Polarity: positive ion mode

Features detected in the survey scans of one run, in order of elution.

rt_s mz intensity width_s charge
1048 480.425 1.4e2 14 -
1048 582.583 1.4e2 7 -
1048 624.623 1.2e2 5 -
1048 667.549 1.0e2 8 -
1048 731.581 9.0e1 6 -
1048 486.386 8.6e1 8 -
1048 771.596 6.7e1 5 -
1048 456.441 6.6e1 7 -
1049 698.591 1.5e2 10 -
1049 474.374 1.1e2 17 -
1049 394.326 7.9e1 12 -
1049 470.454 6.5e1 7 -
1049 539.517 1.4e2 4 -
1049 639.525 1.4e2 6 -
1049 712.603 1.2e2 6 -
1049 711.599 8.6e1 5 -
1049 677.514 7.2e1 4 -
1050 498.400 1.5e2 5 -
1050 733.558 1.1e2 20 -
1050 553.434 9.7e1 2 -
1050 786.614 7.4e1 4 -
1050 793.544 6.3e1 5 -
1050 406.318 5.7e1 7 -
1050 636.628 1.6e2 5 -
1050 467.414 1.5e2 29 -
1050 627.528 1.3e2 5 -
1050 490.412 1.2e2 24 -
1050 687.592 1.1e2 2 -
1050 335.277 1.0e2 6 -
1050 581.569 9.6e1 7 -
1050 742.604 9.2e1 10 -
1050 653.526 9.1e1 7 -
1050 745.584 8.0e1 7 -
1050 740.638 7.4e1 3 -
1050 406.322 6.0e1 11 -
1050 349.281 4.4e1 2 -
1051 650.632 1.5e2 6 -
1051 700.210 1.1e2 7 -
1051 705.504 8.3e1 7 -
1051 704.542 7.9e1 4 -
1051 732.553 6.2e1 6 -
1051 418.316 5.6e1 5 -
1051 598.613 5.6e1 3 -
1051 789.605 5.5e1 4 -
1051 430.315 5.1e1 9 -
1051 540.532 1.5e2 23 -
1051 380.317 8.6e1 8 -
1051 399.317 8.3e1 5 -
1051 711.589 8.3e1 5 -
1051 420.337 7.5e1 10 -
1051 472.376 6.6e1 16 -
1051 773.233 5.0e1 5 -
1052 727.615 8.6e1 6 -
1052 313.229 5.4e1 3 -
1052 611.627 5.3e1 5 -
1052 655.541 1.3e2 3 -
1052 701.592 1.2e2 3 -
1052 710.601 1.1e2 8 -
1052 381.316 8.2e1 7 -
1052 927.748 4.2e1 6 -
1053 512.509 1.2e2 9 -
1053 663.642 7.5e1 5 -
1053 455.369 1.6e2 6 -
1053 629.526 1.4e2 5 -
1053 658.509 1.4e2 5 -
1053 643.534 1.3e2 10 -
1053 462.385 1.1e2 13 -
1053 291.247 5.5e1 7 -
1054 659.531 1.3e2 3 -
1054 701.579 1.2e2 4 -
1054 682.587 1.1e2 6 -
1054 568.474 1.1e2 4 -
1054 689.518 8.9e1 7 -
1054 652.658 8.8e1 6 -
1054 777.580 7.3e1 5 -
1054 647.564 1.5e2 6 -
1054 596.612 1.0e2 4 -
1054 482.824 7.0e1 7 -
1054 741.629 6.8e1 5 -
1054 817.649 5.4e1 3 -
1054 789.617 4.8e1 5 -
1055 759.215 1.3e2 9 -
1055 464.403 1.4e2 10 -
1055 654.557 1.3e2 9 -
1055 651.543 1.2e2 4 -
1055 669.561 1.1e2 6 -
1055 523.850 6.9e1 19 -
1056 494.448 1.4e2 3 -
1056 511.490 1.2e2 10 -
1056 450.380 1.1e2 5 -
1056 706.530 6.0e1 5 -
1056 331.205 5.5e1 4 -
1056 145.985 5.4e1 5 -
1057 655.550 1.3e2 5 -
1057 533.361 1.1e2 8 -
1057 540.441 9.8e1 5 -
1057 611.614 7.8e1 5 -
1057 427.289 4.6e1 5 -
1057 616.559 1.4e2 5 -
1057 313.226 7.8e1 4 -
1057 359.235 5.3e1 3 -
1057 229.137 5.1e1 3 -
1057 527.530 4.6e1 4 -
1058 429.312 1.4e2 34 -
1058 582.583 1.3e2 4 -
1058 678.658 1.1e2 5 -
1058 667.546 9.6e1 3 -
1058 427.384 6.0e1 4 -
1058 444.332 5.9e1 5 -
1058 359.229 4.9e1 7 -
1058 1013.870 4.3e1 3 -
1058 686.601 1.5e2 3 -
1058 478.417 1.4e2 30 -
1058 639.529 1.4e2 2 -
1058 695.565 1.0e2 6 -
1058 498.494 8.9e1 13 -
1058 663.475 8.6e1 3 -
1058 700.207 5.3e1 3 -
1058 943.770 4.4e1 2 -
1059 494.444 1.6e2 5 -
1059 492.434 1.4e2 5 -
1059 481.427 1.4e2 5 -
1059 649.582 1.4e2 5 -
1059 611.509 1.2e2 4 -
1059 526.517 1.2e2 5 -
1059 953.771 5.8e1 6 -
1059 471.365 1.3e2 7 -
1059 713.596 9.7e1 7 -
1059 652.657 9.7e1 9 -
1059 430.315 6.3e1 6 -
1059 995.849 5.1e1 5 -
1060 569.457 1.4e2 4 -
1060 380.322 9.3e1 4 -
1060 727.611 8.6e1 4 -
1060 394.332 8.4e1 7 -
1060 707.502 7.2e1 4 -
1060 788.617 5.5e1 5 -
1060 215.124 4.5e1 12 -
1060 492.425 1.4e2 4 -
1060 703.542 1.3e2 8 -
1060 790.241 1.3e2 3 1
1060 609.507 1.2e2 7 -
1060 415.295 1.2e2 15 -
1060 516.423 1.1e2 14 -
1060 568.456 9.8e1 5 -
1060 539.416 9.7e1 8 -
1060 739.608 7.6e1 4 -
1060 724.629 7.5e1 5 -
1060 420.330 6.7e1 7 -
1060 665.649 6.5e1 5 -
1060 760.575 6.1e1 9 -
1060 774.223 6.0e1 3 -
1060 367.304 4.9e1 4 -
1061 558.472 1.5e2 6 -
1061 670.582 1.4e2 6 -
1061 425.368 1.3e2 16 -
1061 273.163 1.3e2 82 -
1061 471.359 1.2e2 9 -
1061 525.403 9.8e1 3 -
1061 457.346 9.0e1 17 -
1061 383.324 8.4e1 6 -
1061 381.312 8.1e1 8 -
1061 744.582 7.8e1 11 -
1061 728.610 1.4e2 4 -
1061 423.350 1.3e2 16 -
1061 676.662 1.1e2 5 -
1061 704.551 1.1e2 6 -
1061 488.387 9.3e1 4 -
1061 540.430 9.3e1 4 -
1061 763.537 7.1e1 6 -
1061 790.592 6.4e1 10 -
1061 432.334 6.3e1 9 -
1062 656.558 1.5e2 5 -
1062 512.406 1.4e2 9 -
1062 464.397 1.3e2 10 -
1062 719.539 7.6e1 7 -
1062 759.576 5.4e1 4 -
1062 504.429 1.6e2 2 -
1062 518.447 1.6e2 5 -
1062 670.573 1.5e2 7 -
1062 366.313 1.5e2 39 -
1062 702.539 1.4e2 8 -
1062 662.636 1.4e2 7 -
1062 497.468 1.2e2 12 -
1062 526.526 1.2e2 11 -
1062 742.623 9.5e1 4 -
1062 448.364 9.2e1 8 -
1062 498.483 8.9e1 9 -
1062 717.562 8.3e1 10 -
1062 381.319 7.3e1 5 -
1062 444.338 5.9e1 8 -
1062 542.550 5.0e1 8 -
1062 427.292 4.2e1 3 -
1063 544.465 1.4e2 9 -
1063 701.570 1.3e2 10 -
1063 581.464 1.3e2 7 -
1063 639.533 1.3e2 4 -
1063 411.352 1.2e2 24 -
1063 697.584 1.2e2 6 -
1063 669.556 1.1e2 4 -
